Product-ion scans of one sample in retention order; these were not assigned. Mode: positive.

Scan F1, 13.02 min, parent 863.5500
[219.1419, 24] [564.2255, 93] [631.6355, 28] [678.6304, 34] [713.2961, 25] [773.6036, 23] [778.4067, 55] [779.2689, 23] [789.5920, 25] [804.1660, 43] [805.4443, 31] [819.3048, 32] [820.1059, 38] [827.2863, 25] [832.9833, 24] [833.7231, 20] [845.5562, 100] [846.5588, 32]

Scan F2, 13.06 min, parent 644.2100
[223.0784, 7] [355.0233, 6] [357.0503, 11] [371.1400, 10] [372.0939, 7] [373.1794, 33] [445.0948, 8] [447.1304, 18] [459.4068, 6] [559.1143, 8] [579.0801, 5] [584.2168, 5] [593.4020, 5] [595.0186, 100] [608.3979, 4] [609.1541, 14] [626.4205, 8] [627.4780, 28]

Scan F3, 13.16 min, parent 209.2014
[113.1263, 4] [124.1471, 9] [139.1585, 17] [149.1193, 47] [151.1682, 12] [152.1723, 18] [153.1620, 8] [163.0968, 5] [167.1705, 42] [182.2121, 31] [191.0988, 100] [192.1727, 18]

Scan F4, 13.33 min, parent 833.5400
[265.1472, 18] [280.9739, 67] [283.2272, 74] [298.9933, 100] [327.2902, 89] [340.9923, 14] [401.1389, 13] [489.1570, 32] [507.1727, 14] [533.2140, 33] [535.4704, 37] [563.1960, 15] [581.2065, 34] [591.4324, 17] [607.2567, 14] [625.2654, 30] [689.4073, 98] [815.4429, 11]

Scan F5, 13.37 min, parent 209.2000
[100.1235, 6] [113.0266, 6] [124.1568, 7] [139.1363, 32] [149.0283, 57] [151.1105, 11] [152.1256, 22] [153.1271, 8] [163.1616, 9] [167.0851, 41] [177.1839, 9] [181.2347, 8] [191.0998, 100]

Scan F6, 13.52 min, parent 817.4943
[282.9453, 100] [535.4615, 30] [557.4462, 28] [575.4288, 5] [817.4887, 7]

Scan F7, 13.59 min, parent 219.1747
[95.1206, 12] [109.1116, 16] [117.0293, 6] [123.0042, 20] [135.1672, 15] [149.1371, 14] [157.1407, 9] [159.0628, 72] [163.1093, 9] [173.1856, 12] [175.0520, 28] [177.1922, 53] [178.1318, 10] [191.1727, 28] [201.1521, 100] [202.0464, 12] [203.1641, 54] [204.2501, 10]

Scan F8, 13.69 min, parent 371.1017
[149.0450, 4] [266.9995, 57] [268.9780, 5] [281.0510, 9] [285.0103, 100] [299.0637, 8] [355.0704, 77]

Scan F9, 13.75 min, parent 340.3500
[241.2973, 5] [255.2921, 5] [283.3218, 4] [303.3607, 4] [304.3794, 52] [305.3545, 38] [322.3280, 100] [323.3596, 91]

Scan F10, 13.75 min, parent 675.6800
[184.0736, 100] [185.0771, 29] [186.0780, 13] [338.3407, 7]

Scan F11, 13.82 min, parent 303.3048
[81.1104, 26] [95.1307, 32] [109.1067, 26] [121.1151, 47] [123.1600, 26] [135.1080, 100] [137.1207, 20] [149.1221, 84] [163.1598, 83] [177.1540, 56] [179.1393, 14] [191.1922, 35] [205.1781, 42] [219.2137, 38] [221.2324, 28] [233.2174, 40] [247.3023, 45] [285.1875, 15]

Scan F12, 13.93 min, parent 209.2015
[113.1514, 7] [133.1204, 6] [135.1152, 5] [139.1172, 25] [149.1014, 59] [151.1860, 19] [153.1040, 12] [167.1505, 51] [173.1396, 5] [177.0976, 4] [181.1746, 5] [190.1183, 5] [191.1949, 100]

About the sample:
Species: Homo sapiens
Acquired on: LTQ Velos ETD
Material: cerebrospinal fluid
Clinical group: reference population (no known metabolic disease)
Method: lipidomics LC-MS/MS positive mode
Data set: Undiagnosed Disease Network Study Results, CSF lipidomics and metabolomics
